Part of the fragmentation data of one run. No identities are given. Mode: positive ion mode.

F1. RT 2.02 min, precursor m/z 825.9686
W, 0-8% | 203.050 / 243.898 / 267.127 / 306.065 / 344.940 / 360.878 / 542.261 / 562.910 / 582.850 / 821.784
M, 8-33% | 245.888 / 266.878 / 283.087 / 337.893 / 339.897 / 340.996 / 472.921 / 478.985 / 581.935 / 693.935 / 821.987
S, 33-100% | 825.965

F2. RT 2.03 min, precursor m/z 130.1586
M, 8-33% | 97.008 / 125.004
S, 33-100% | 130.158

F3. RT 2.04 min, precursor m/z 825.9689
W, 0-8% | 250.939 / 266.885 / 323.943 / 337.896 / 469.875 / 582.933 / 657.969 / 677.972 / 678.964 / 695.895 / 708.976 / 785.081 / 822.029
M, 8-33% | 80.950 / 241.904 / 243.888 / 357.883 / 378.893 / 469.917 / 693.938 / 709.372
S, 33-100% | 825.969

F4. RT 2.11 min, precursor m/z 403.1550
W, 0-8% | 166.062 / 169.141 / 301.150 / 337.189 / 359.115 / 360.930 / 367.009
M, 8-33% | 245.129
S, 33-100% | 403.157

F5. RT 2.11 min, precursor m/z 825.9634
W, 0-8% | 266.868 / 266.885 / 299.924 / 470.905 / 541.756 / 623.033
M, 8-33% | 229.932 / 232.919 / 245.896 / 260.942 / 263.896 / 307.902 / 332.976 / 339.916 / 407.904 / 427.779 / 467.923 / 657.973 / 693.806 / 695.980 / 711.944
S, 33-100% | 825.970

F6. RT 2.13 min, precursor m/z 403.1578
W, 0-8% | 110.068 / 134.041 / 184.072 / 210.144 / 244.106 / 244.127 / 299.206 / 323.164 / 326.208 / 339.198 / 379.184 / 381.341 / 398.897
M, 8-33% | 147.074 / 155.044 / 228.103 / 341.045 / 359.261 / 389.209
S, 33-100% | 403.156

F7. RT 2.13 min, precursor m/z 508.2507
W, 0-8% | 227.278 / 228.111 / 237.085 / 287.995 / 322.031 / 366.096 / 369.027 / 371.160 / 486.121
M, 8-33% | 110.070 / 195.025 / 209.106 / 227.110 / 391.199 / 419.199
S, 33-100% | 508.253

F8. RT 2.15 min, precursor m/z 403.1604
W, 0-8% | 147.071 / 187.071 / 332.660 / 364.904
M, 8-33% | 136.067 / 183.114 / 244.126 / 259.139 / 282.172 / 381.156
S, 33-100% | 403.158

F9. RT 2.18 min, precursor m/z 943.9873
W, 0-8% | 363.964 / 539.235 / 590.063 / 653.191 / 714.226 / 769.949 / 867.368
M, 8-33% | 271.076 / 424.481 / 519.104 / 565.973 / 902.012
S, 33-100% | 943.995

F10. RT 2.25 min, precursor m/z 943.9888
W, 0-8% | 393.169 / 466.075 / 502.779 / 567.143 / 789.992 / 812.120 / 819.821 / 851.998 / 873.087 / 939.621 / 941.036
M, 8-33% | 249.000
S, 33-100% | 943.990

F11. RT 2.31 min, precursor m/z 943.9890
W, 0-8% | 250.078 / 309.168 / 320.904 / 364.994 / 395.982 / 428.858 / 434.375 / 435.121 / 468.163 / 519.043 / 547.963 / 565.971 / 641.158 / 663.111 / 670.745 / 714.039 / 875.050 / 927.983 / 940.999 / 941.348
M, 8-33% | 507.491
S, 33-100% | 943.992

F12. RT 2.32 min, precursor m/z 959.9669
W, 0-8% | 655.985 / 657.972 / 868.494
M, 8-33% | 238.959 / 292.106 / 350.970 / 367.061 / 375.127 / 480.463 / 545.953 / 678.983 / 788.394 / 789.996 / 901.986 / 902.042 / 903.065 / 940.955 / 958.011
S, 33-100% | 959.969

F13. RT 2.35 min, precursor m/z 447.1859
W, 0-8% | 111.072 / 161.183 / 206.115
M, 8-33% | 201.125 / 261.112 / 278.139 / 334.100 / 393.193 / 395.214 / 431.187 / 441.176 / 445.166
S, 33-100% | 447.187

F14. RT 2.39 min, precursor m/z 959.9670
W, 0-8% | 691.516 / 726.031
M, 8-33% | 175.992 / 187.097 / 231.077 / 262.905 / 314.185 / 469.947 / 489.950 / 535.140 / 571.321 / 654.004 / 678.000 / 678.991 / 718.440 / 751.126 / 789.989 / 791.969 / 808.293 / 957.906 / 957.987
S, 33-100% | 959.966

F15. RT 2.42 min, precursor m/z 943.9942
W, 0-8% | 355.886 / 358.139 / 419.194 / 452.148 / 454.933 / 468.271 / 491.200 / 551.014 / 552.162 / 573.161 / 649.251 / 659.172 / 736.163 / 747.231 / 789.988 / 790.024 / 790.965 / 863.954 / 887.358 / 911.316
M, 8-33% | 514.201
S, 33-100% | 943.987

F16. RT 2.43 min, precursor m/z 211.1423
W, 0-8% | 98.011 / 98.063 / 183.151
M, 8-33% | 143.991 / 194.127
S, 33-100% | 211.140

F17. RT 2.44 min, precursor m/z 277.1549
W, 0-8% | 183.145
M, 8-33% | 85.046 / 101.073 / 120.073 / 130.049 / 152.954 / 158.925 / 170.137 / 171.108 / 177.166 / 187.106 / 212.143 / 217.084 / 227.096 / 257.197 / 264.192
S, 33-100% | 197.123 / 211.142 / 277.156

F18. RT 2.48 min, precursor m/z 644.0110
W, 0-8% | 284.126
M, 8-33% | 151.009 / 203.064 / 224.873 / 340.965 / 345.054 / 346.154 / 412.173 / 417.219 / 461.833 / 464.992 / 490.816 / 530.296 / 554.732 / 581.363 / 606.207 / 642.291
S, 33-100% | 644.004

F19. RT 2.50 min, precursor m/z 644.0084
M, 8-33% | 355.153 / 472.226 / 602.148
S, 33-100% | 164.914 / 199.093 / 203.095 / 211.140 / 229.913 / 265.104 / 288.127 / 357.154 / 373.130 / 642.330

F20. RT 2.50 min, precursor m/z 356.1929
W, 0-8% | 272.119
M, 8-33% | 249.095 / 271.139 / 295.122 / 309.036 / 311.077 / 331.128 / 340.878
S, 33-100% | 356.193

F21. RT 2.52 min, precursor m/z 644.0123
W, 0-8% | 336.976 / 389.234 / 609.316
M, 8-33% | 126.054 / 155.080 / 235.114 / 252.863 / 255.142 / 320.043 / 337.231 / 433.067 / 472.238 / 473.242 / 474.250 / 562.838 / 642.319
S, 33-100% | 644.008

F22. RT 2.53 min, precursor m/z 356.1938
M, 8-33% | 164.106 / 212.122 / 276.883 / 313.055 / 331.069 / 334.841 / 335.206
S, 33-100% | 356.195

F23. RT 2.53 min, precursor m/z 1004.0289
W, 0-8% | 373.965 / 443.265 / 558.055 / 691.931 / 721.198 / 832.011 / 855.963 / 902.020 / 944.875 / 985.014 / 1002.464
M, 8-33% | 80.948 / 368.102 / 472.200 / 595.628 / 666.262 / 730.767 / 791.984 / 943.872 / 945.005 / 987.247
S, 33-100% | 943.987

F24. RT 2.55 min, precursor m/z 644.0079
W, 0-8% | 455.220
M, 8-33% | 118.087 / 226.116 / 254.109 / 254.141 / 269.098 / 309.964 / 327.077 / 341.023 / 353.804 / 382.072 / 404.148 / 417.189 / 429.114 / 458.254 / 509.192 / 525.277 / 548.196 / 565.862 / 581.277
S, 33-100% | 642.350 / 644.010

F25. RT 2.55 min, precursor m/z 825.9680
M, 8-33% | 187.002 / 299.934 / 337.899 / 357.899 / 366.066 / 387.920 / 422.688 / 449.916 / 542.437 / 545.269 / 547.962 / 559.922 / 561.919 / 581.916 / 581.956 / 657.901 / 693.956 / 822.046
S, 33-100% | 241.939 / 245.891 / 825.957 / 825.973

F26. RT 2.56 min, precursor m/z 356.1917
M, 8-33% | 167.111
S, 33-100% | 211.142 / 245.130 / 266.013 / 271.133 / 273.145 / 313.101 / 331.128

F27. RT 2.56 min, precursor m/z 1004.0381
W, 0-8% | 633.251
M, 8-33% | 230.888 / 343.260 / 362.858 / 399.182 / 445.002 / 462.102 / 481.131 / 579.213 / 679.922 / 732.888 / 734.789 / 745.022 / 811.993 / 921.988 / 936.316 / 945.015
S, 33-100% | 943.987

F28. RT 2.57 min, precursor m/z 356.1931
W, 0-8% | 176.104 / 295.046 / 340.177
M, 8-33% | 164.105 / 271.147 / 296.143
S, 33-100% | 356.194

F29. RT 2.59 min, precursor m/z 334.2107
W, 0-8% | 251.829 / 312.182
M, 8-33% | 124.059 / 125.077 / 147.077 / 183.141 / 209.093 / 210.127 / 211.140 / 248.995 / 250.167 / 258.859 / 264.850 / 268.103 / 309.105 / 313.103
S, 33-100% | 124.078 / 164.107 / 209.125 / 249.156 / 331.111

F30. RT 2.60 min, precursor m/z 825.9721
W, 0-8% | 186.127 / 202.081 / 251.939 / 272.929 / 274.898 / 319.938 / 398.831 / 469.911 / 693.953 / 779.439
M, 8-33% | 263.896 / 309.893 / 321.931 / 449.912 / 470.892 / 471.921 / 557.383 / 581.944 / 616.962 / 694.925 / 775.368
S, 33-100% | 825.967

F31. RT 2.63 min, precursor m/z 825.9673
M, 8-33% | 216.100 / 236.939 / 247.926 / 262.892 / 271.917 / 336.938 / 337.900 / 350.912 / 358.873 / 359.875 / 449.915 / 470.908 / 491.567 / 581.937 / 639.052 / 643.984 / 683.934 / 693.902 / 693.941 / 711.984 / 822.014
S, 33-100% | 825.966

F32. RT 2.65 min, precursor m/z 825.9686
M, 8-33% | 243.876 / 248.908 / 263.894 / 281.916 / 327.101 / 337.884 / 357.923 / 358.901 / 366.920 / 419.907 / 431.164 / 471.990 / 576.010 / 581.940 / 582.972 / 583.908 / 594.600 / 678.986 / 694.939 / 695.947 / 821.993
S, 33-100% | 825.968

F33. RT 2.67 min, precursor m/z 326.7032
M, 8-33% | 102.052 / 142.085 / 147.074 / 157.167 / 197.135 / 211.146 / 213.162 / 226.101 / 227.104 / 245.135 / 258.003 / 267.274 / 282.207 / 286.283 / 294.185 / 318.899 / 319.084 / 325.154
S, 33-100% | 185.164 / 244.106 / 244.130 / 310.210

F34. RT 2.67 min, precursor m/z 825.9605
S, 33-100% | 268.920 / 347.207 / 368.874 / 392.000 / 407.147 / 410.152 / 413.150 / 416.267 / 447.540 / 469.919 / 481.281 / 489.931 / 518.276 / 561.937 / 581.898 / 581.935 / 582.910 / 631.226 / 693.959 / 782.390 / 789.867 / 821.957

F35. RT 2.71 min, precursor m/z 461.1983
M, 8-33% | 104.053 / 110.069 / 150.088 / 175.071 / 181.094 / 197.130 / 229.150 / 249.131 / 251.154 / 268.168 / 269.102 / 271.106 / 278.163 / 280.130 / 296.110 / 337.208 / 363.169 / 367.220 / 395.234 / 459.259
S, 33-100% | 150.058 / 461.194

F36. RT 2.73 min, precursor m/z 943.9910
W, 0-8% | 437.109 / 453.129 / 593.970 / 677.974 / 708.925 / 784.855 / 791.017 / 832.604 / 842.329 / 922.069
M, 8-33% | 647.077
S, 33-100% | 943.997

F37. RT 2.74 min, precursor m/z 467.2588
W, 0-8% | 144.073
M, 8-33% | 120.082 / 213.117 / 244.113 / 316.025 / 316.126 / 382.208 / 391.904 / 452.213
S, 33-100% | 467.263

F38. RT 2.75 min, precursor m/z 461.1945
W, 0-8% | 235.111 / 266.126 / 360.178 / 459.314
M, 8-33% | 120.086 / 151.006 / 162.103 / 170.871 / 191.081 / 228.042 / 229.157 / 233.076 / 263.134 / 296.162 / 321.092 / 335.170 / 346.162 / 459.173 / 459.268
S, 33-100% | 461.200

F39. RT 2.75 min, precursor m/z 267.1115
M, 8-33% | 139.110
S, 33-100% | 267.112

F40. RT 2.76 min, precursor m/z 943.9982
W, 0-8% | 267.104 / 389.212 / 567.961 / 588.866 / 695.318 / 835.220 / 839.941 / 922.969
M, 8-33% | 271.136 / 283.083 / 301.077 / 377.012 / 462.933 / 528.778 / 633.896 / 640.892 / 656.996 / 690.381 / 764.187 / 864.689
S, 33-100% | 943.992

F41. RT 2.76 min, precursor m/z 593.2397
W, 0-8% | 213.066 / 217.122 / 238.163 / 246.095 / 256.110 / 316.978 / 337.195 / 436.917 / 472.115 / 499.191 / 500.264 / 511.307 / 516.978 / 529.232 / 546.234 / 584.400 / 591.075
M, 8-33% | 250.913 / 295.129 / 403.156
S, 33-100% | 593.238

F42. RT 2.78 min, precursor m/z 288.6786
W, 0-8% | 86.100 / 90.973 / 107.061 / 116.045 / 138.067 / 166.084 / 178.128 / 179.139 / 183.154 / 211.135 / 224.157 / 233.134 / 234.111
M, 8-33% | 86.082 / 111.071 / 206.123 / 217.145 / 223.153 / 252.152
S, 33-100% | 110.069 / 116.069 / 251.147

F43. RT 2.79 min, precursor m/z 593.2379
W, 0-8% | 180.103 / 183.061 / 219.867 / 230.109 / 240.076 / 245.110 / 272.916 / 302.895 / 332.124 / 349.026 / 389.149 / 396.155 / 403.160 / 464.229 / 590.317
M, 8-33% | 301.083 / 417.172
S, 33-100% | 593.242

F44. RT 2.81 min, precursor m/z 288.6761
W, 0-8% | 121.932
M, 8-33% | 102.093 / 110.071 / 111.072 / 121.844 / 178.134 / 179.132 / 206.121 / 224.173 / 225.092 / 234.123 / 251.151 / 252.138
S, 33-100% | 116.068 / 223.151

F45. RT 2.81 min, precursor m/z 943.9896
W, 0-8% | 279.153 / 331.981 / 351.201 / 356.196 / 367.103 / 488.241 / 588.878 / 656.242 / 662.702 / 695.926 / 810.915 / 882.983
M, 8-33% | 245.118 / 267.109 / 268.144 / 362.042 / 409.832 / 413.931 / 490.929 / 550.191 / 603.055
S, 33-100% | 943.980

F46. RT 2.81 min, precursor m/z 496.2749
M, 8-33% | 155.073 / 183.071 / 183.147 / 229.066 / 263.117 / 266.107 / 317.068 / 328.225 / 352.185 / 362.171 / 377.000 / 380.116 / 381.205 / 387.199 / 409.262 / 440.248 / 450.272 / 478.241 / 478.281 / 496.269
S, 33-100% | 351.197 / 379.192

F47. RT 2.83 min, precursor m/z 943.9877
W, 0-8% | 130.046 / 283.077 / 295.160 / 338.020 / 413.236 / 472.127 / 520.256 / 542.952 / 545.949 / 554.713 / 598.181 / 668.136 / 678.977 / 710.039 / 766.439 / 769.276 / 770.969 / 777.255 / 795.350 / 824.538
M, 8-33% | 267.117
S, 33-100% | 943.992

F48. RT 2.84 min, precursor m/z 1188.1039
W, 0-8% | 265.177 / 269.120 / 272.071 / 285.018 / 384.746 / 463.203 / 490.763 / 693.964 / 901.991 / 935.299 / 943.797 / 945.846 / 1060.074
M, 8-33% | 268.110 / 301.017 / 651.994 / 697.334 / 760.407 / 944.891 / 944.996
S, 33-100% | 267.109 / 943.993

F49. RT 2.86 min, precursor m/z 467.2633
W, 0-8% | 210.008 / 261.133 / 348.156 / 358.178 / 382.188 / 448.821 / 465.233
M, 8-33% | 166.090 / 305.030 / 332.098 / 379.007 / 400.185 / 425.875 / 438.224
S, 33-100% | 467.265

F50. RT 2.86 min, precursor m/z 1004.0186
W, 0-8% | 333.118 / 357.188 / 372.044 / 479.240 / 502.028 / 535.058 / 555.922 / 727.103 / 791.337 / 902.026 / 944.117 / 944.658 / 947.003
M, 8-33% | 325.061 / 626.323 / 770.004 / 794.954 / 871.189 / 925.558
S, 33-100% | 943.984 / 945.011

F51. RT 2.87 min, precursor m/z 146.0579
M, 8-33% | 122.015
S, 33-100% | 118.063 / 146.058

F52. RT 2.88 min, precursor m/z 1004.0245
W, 0-8% | 550.170 / 614.691 / 657.956 / 921.388 / 924.492 / 943.729 / 944.853 / 945.077 / 946.447 / 968.102
M, 8-33% | 132.038 / 510.135 / 922.025 / 943.824
S, 33-100% | 943.999 / 944.990

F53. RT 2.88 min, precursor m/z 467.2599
W, 0-8% | 250.943 / 261.134 / 354.136 / 465.254
M, 8-33% | 207.112 / 235.116 / 263.084 / 296.126 / 382.208 / 383.212 / 409.178
S, 33-100% | 467.262

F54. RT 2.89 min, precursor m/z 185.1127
W, 0-8% | 162.076
M, 8-33% | 101.963 / 116.995 / 170.976 / 180.018 / 181.951
S, 33-100% | 185.113

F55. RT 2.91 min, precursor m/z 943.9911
W, 0-8% | 247.851 / 251.075 / 281.108 / 325.204 / 481.006 / 482.140 / 517.162 / 646.761 / 647.957 / 648.799 / 657.970 / 788.486 / 820.856 / 859.843 / 885.359 / 901.020 / 940.966
S, 33-100% | 943.993

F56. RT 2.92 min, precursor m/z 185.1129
W, 0-8% | 114.966 / 127.087
M, 8-33% | 84.955 / 115.964 / 181.019
S, 33-100% | 185.115

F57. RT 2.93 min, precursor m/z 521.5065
M, 8-33% | 116.069 / 169.072 / 175.023 / 183.150 / 186.994 / 217.128 / 217.145 / 228.909 / 245.125 / 248.973 / 263.136 / 294.955 / 306.868 / 323.223 / 360.153 / 405.210 / 409.194 / 411.941
S, 33-100% | 155.114 / 197.126 / 233.129 / 261.125

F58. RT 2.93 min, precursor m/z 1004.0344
W, 0-8% | 441.030 / 659.279 / 756.537 / 943.649
M, 8-33% | 84.910 / 331.156 / 409.235 / 509.914 / 516.880 / 577.197 / 686.428 / 757.771 / 819.183 / 867.961 / 935.291 / 943.821 / 943.887 / 944.969 / 950.740
S, 33-100% | 943.986

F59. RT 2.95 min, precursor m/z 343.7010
W, 0-8% | 97.064 / 102.965 / 112.081 / 141.057 / 221.876 / 230.134 / 230.160 / 235.097 / 246.293 / 276.149 / 284.979 / 295.182
M, 8-33% | 116.073 / 169.105 / 183.152 / 214.129 / 229.118 / 285.090 / 309.098 / 310.193 / 312.153
S, 33-100% | 229.155

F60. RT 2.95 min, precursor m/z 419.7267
W, 0-8% | 252.100
M, 8-33% | 133.059 / 181.817 / 184.144 / 213.081 / 213.106 / 217.116 / 224.143 / 240.155 / 240.173 / 245.125 / 253.140 / 321.170 / 337.217 / 344.817 / 366.193 / 399.197 / 400.219
S, 33-100% | 230.115 / 231.122 / 252.131 / 365.221

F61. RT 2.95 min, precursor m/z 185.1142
M, 8-33% | 164.122 / 167.058
S, 33-100% | 185.113

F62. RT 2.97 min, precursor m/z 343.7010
W, 0-8% | 121.076 / 259.163 / 278.145
M, 8-33% | 112.083 / 186.135 / 197.098 / 198.105 / 207.114 / 211.101 / 214.130 / 249.134 / 274.160 / 276.146 / 283.183 / 311.181
S, 33-100% | 229.153

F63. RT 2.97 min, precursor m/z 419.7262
W, 0-8% | 120.078 / 155.080 / 183.148 / 193.129 / 213.096 / 222.040 / 231.122 / 232.119 / 235.133 / 240.179 / 246.129 / 250.154 / 252.123 / 359.219 / 365.205 / 399.186 / 400.225
M, 8-33% | 133.057 / 217.129 / 245.117 / 337.219
S, 33-100% | 230.112

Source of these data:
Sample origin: Staphylococcus aureus
Mass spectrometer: maXis
Study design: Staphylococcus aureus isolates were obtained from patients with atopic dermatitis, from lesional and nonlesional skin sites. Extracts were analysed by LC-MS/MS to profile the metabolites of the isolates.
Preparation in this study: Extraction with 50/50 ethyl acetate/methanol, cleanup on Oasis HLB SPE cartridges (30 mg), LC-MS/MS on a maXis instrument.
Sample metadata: clinical group: atopic dermatitis; material: bacterial isolate extract; extract: ethyl acetate/methanol 50/50, SPE Oasis HLB
Title: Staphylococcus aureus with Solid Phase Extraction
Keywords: metabolomics, LC-MS
Repository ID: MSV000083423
